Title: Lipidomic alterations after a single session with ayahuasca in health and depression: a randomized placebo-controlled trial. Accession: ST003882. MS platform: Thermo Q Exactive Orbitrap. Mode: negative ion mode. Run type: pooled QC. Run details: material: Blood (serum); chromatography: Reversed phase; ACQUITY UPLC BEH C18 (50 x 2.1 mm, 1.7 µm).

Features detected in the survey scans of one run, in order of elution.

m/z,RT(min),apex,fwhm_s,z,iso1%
549.525,12.16,2.5e5,82,-,-
329.197,12.16,2.5e5,9,-,-
351.221,12.16,2.1e5,5,-,-
257.052,12.16,2.1e5,6,-,-
319.140,12.17,2.8e5,93,-,-
169.051,12.18,1.6e5,14,-,-
333.192,12.19,3.5e5,93,-,-
261.171,12.19,2.2e5,4,-,-
495.224,12.19,2.0e5,7,-,-
427.306,12.19,2.0e5,7,-,-
150.002,12.19,2.0e5,4,-,-
487.255,12.19,2.0e5,7,-,-
151.076,12.19,1.8e5,12,-,-
305.161,12.20,4.3e5,90,-,-
198.114,12.20,3.6e5,50,-,-
127.076,12.20,3.2e5,116,-,-
360.017,12.20,3.0e5,3,-,-
494.225,12.20,2.9e5,6,-,-
377.967,12.20,2.4e5,4,-,-
389.291,12.20,1.9e5,9,-,-
317.124,12.20,1.9e5,20,-,-
271.192,12.22,3.4e5,88,-,-
343.140,12.22,3.2e5,27,-,-
471.260,12.22,2.7e5,32,-,-
141.012,12.22,1.8e5,10,-,-
279.100,12.22,1.6e5,9,-,-
419.228,12.23,3.9e5,51,-,-
257.212,12.23,3.6e5,85,-,-
433.245,12.23,3.4e5,56,-,-
233.103,12.23,2.9e5,62,-,-
311.127,12.23,2.9e5,91,-,-
137.061,12.23,2.5e5,22,-,-
547.311,12.23,2.4e5,9,-,-
431.192,12.23,1.8e5,12,-,-
153.092,12.24,3.6e5,87,-,-
411.179,12.24,2.7e5,96,-,-
208.016,12.24,2.5e5,85,-,-
358.962,12.24,2.4e5,7,-,-
297.170,12.24,2.3e5,43,-,-
187.061,12.24,2.1e5,14,-,-
466.434,12.24,2.0e5,11,-,-
145.087,12.24,1.8e5,12,-,-
394.174,12.25,3.7e5,93,-,-
305.176,12.25,3.4e5,50,-,-
418.215,12.25,2.9e5,35,-,-
422.205,12.25,2.3e5,20,-,-
247.119,12.25,2.2e5,16,-,-
243.196,12.25,2.2e5,3,-,-
201.150,12.25,2.1e5,4,-,-
269.103,12.25,1.7e5,4,-,-
206.155,12.25,1.6e5,7,-,-
341.233,12.27,4.2e5,58,-,-
139.076,12.27,2.7e5,108,-,-
385.260,12.27,2.7e5,74,-,-
257.240,12.27,2.5e5,64,-,-
477.270,12.27,2.4e5,23,-,-
343.249,12.27,2.2e5,17,-,-
380.157,12.27,2.1e5,16,-,-
117.056,12.27,1.9e5,7,-,-
341.306,12.27,1.7e5,8,-,-
373.151,12.27,1.6e5,12,-,-
406.271,12.27,1.5e5,5,-,-
287.994,12.28,2.2e5,7,-,-
352.213,12.28,2.2e5,14,-,-
309.153,12.28,1.9e5,12,-,-
353.270,12.28,1.9e5,11,-,-
353.342,12.28,1.5e5,7,-,-
387.239,12.29,3.0e5,9,-,-
261.134,12.29,2.7e5,67,-,-
228.041,12.29,2.0e5,6,-,-
229.038,12.29,1.8e5,4,-,-
385.296,12.29,1.7e5,4,-,-
255.088,12.30,2.7e5,49,-,-
465.987,12.30,2.0e5,6,-,-
291.145,12.30,2.0e5,6,-,-
199.134,12.31,4.1e5,107,-,-
399.203,12.31,4.0e5,61,-,-
217.014,12.31,2.9e5,9,-,-
495.442,12.31,2.4e5,23,-,-
323.169,12.31,2.3e5,15,-,-
141.023,12.31,2.3e5,7,-,-
369.169,12.31,2.2e5,7,-,-
399.275,12.31,2.2e5,10,-,-
313.202,12.31,2.0e5,17,-,-
258.984,12.31,1.9e5,7,-,-
297.207,12.31,1.9e5,4,-,-
289.129,12.33,4.3e5,109,-,-
212.129,12.33,4.1e5,84,-,-
517.265,12.33,2.3e5,7,-,-
203.093,12.33,2.0e5,9,-,-
389.291,12.33,2.0e5,26,-,-
369.191,12.33,1.9e5,8,-,-
365.236,12.33,1.8e5,12,-,-
413.291,12.33,1.7e5,6,-,-
766.539,12.34,3.3e5,29,1,59
459.224,12.34,3.2e5,62,-,-
229.181,12.34,3.1e5,98,-,-
382.341,12.34,3.0e5,43,-,-
367.285,12.34,2.9e5,85,-,-
214.109,12.34,2.4e5,50,-,-
141.092,12.34,2.0e5,10,-,-
141.053,12.34,1.7e5,14,-,-
473.280,12.35,3.2e5,10,-,-
519.149,12.35,2.5e5,62,-,-
523.256,12.35,2.3e5,11,-,-
178.978,12.35,2.2e5,21,-,-
395.183,12.35,2.1e5,4,-,-
339.158,12.35,1.9e5,16,-,-
355.249,12.35,1.7e5,6,-,-
282.252,12.35,1.7e5,6,-,-
303.181,12.36,3.6e5,82,-,-
503.286,12.36,3.6e5,74,-,-
643.555,12.36,3.3e5,44,-,-
131.071,12.36,2.4e5,13,-,-
483.173,12.36,2.1e5,12,-,-
395.166,12.36,1.9e5,7,-,-
397.224,12.36,1.9e5,12,-,-
515.322,12.36,1.8e5,10,-,-
287.150,12.37,3.4e5,98,-,-
409.405,12.37,2.7e5,56,-,-
327.218,12.37,2.7e5,77,-,-
661.548,12.37,2.5e5,11,-,-
461.276,12.37,2.5e5,15,-,-
423.421,12.37,2.0e5,11,-,-
327.145,12.39,3.8e5,55,-,-
125.097,12.39,3.0e5,62,-,-
165.067,12.39,2.6e5,31,-,-
469.158,12.39,2.1e5,14,-,-
489.191,12.39,2.0e5,4,-,-
413.255,12.39,1.7e5,8,-,-
253.181,12.39,1.6e5,8,-,-
411.215,12.39,1.5e5,5,-,-
409.332,12.40,2.3e5,9,-,-
141.023,12.40,2.2e5,7,-,-
329.197,12.40,2.1e5,8,-,-
381.132,12.40,2.1e5,12,-,-
323.126,12.40,1.8e5,12,-,-
209.969,12.41,3.9e5,69,-,-
111.045,12.41,1.9e5,4,-,-
467.374,12.41,1.9e5,4,-,-
328.184,12.41,1.8e5,4,-,-
467.313,12.42,3.9e5,7,-,-
353.306,12.44,2.3e5,15,-,-
309.153,12.44,2.1e5,5,-,-
353.014,12.44,2.1e5,5,-,-
369.191,12.44,2.0e5,4,-,-
228.041,12.44,1.9e5,13,-,-
359.244,12.44,1.9e5,4,-,-
282.252,12.44,1.7e5,7,-,-
380.157,12.44,1.6e5,3,-,-
311.259,12.45,3.4e5,92,-,-
320.110,12.45,2.4e5,44,-,-
281.175,12.45,2.1e5,6,-,-
153.023,12.45,2.1e5,9,-,-
128.035,12.45,2.0e5,7,-,-
197.118,12.45,1.6e5,8,-,-
172.106,12.45,1.5e5,7,-,-
327.191,12.46,3.9e5,46,-,-
347.208,12.46,2.9e5,22,-,-
299.223,12.46,2.9e5,99,-,-
313.275,12.46,2.6e5,26,-,-
311.150,12.46,2.4e5,17,-,-
431.192,12.46,2.3e5,9,-,-
194.989,12.46,2.3e5,4,-,-
295.153,12.46,1.9e5,9,-,-
468.308,12.46,1.8e5,4,-,-
201.150,12.46,1.6e5,5,-,-
313.239,12.47,3.7e5,83,-,-
283.228,12.47,2.7e5,71,-,-
337.205,12.47,2.5e5,7,-,-
459.296,12.47,1.7e5,10,-,-
431.265,12.47,1.5e5,8,-,-
211.059,12.48,2.1e5,14,-,-
670.573,12.48,2.0e5,17,-,-
325.166,12.48,1.9e5,9,-,-
425.195,12.48,1.9e5,32,-,-
501.271,12.48,1.9e5,7,-,-
509.252,12.48,1.8e5,8,-,-
141.012,12.50,2.0e5,15,-,-
362.982,12.50,1.8e5,9,-,-
489.270,12.51,3.1e5,25,-,-
315.254,12.51,2.1e5,17,-,-
242.111,12.51,1.6e5,6,-,-
451.211,12.52,4.1e5,55,-,-
395.184,12.52,2.4e5,16,-,-
357.156,12.52,2.3e5,31,-,-
436.182,12.52,2.0e5,6,-,-
129.031,12.52,2.0e5,18,-,-
323.090,12.52,2.0e5,12,-,-
302.999,12.52,2.0e5,6,-,-
195.103,12.52,1.9e5,4,-,-
523.021,12.52,1.8e5,9,-,-
169.051,12.53,2.3e5,30,-,-
314.169,12.53,2.3e5,14,-,-
391.153,12.53,2.1e5,5,-,-
297.207,12.53,2.0e5,9,-,-
283.118,12.54,2.6e5,22,-,-
141.011,12.54,2.5e5,38,-,-
353.200,12.54,2.4e5,10,-,-
776.614,12.54,2.0e5,6,-,-
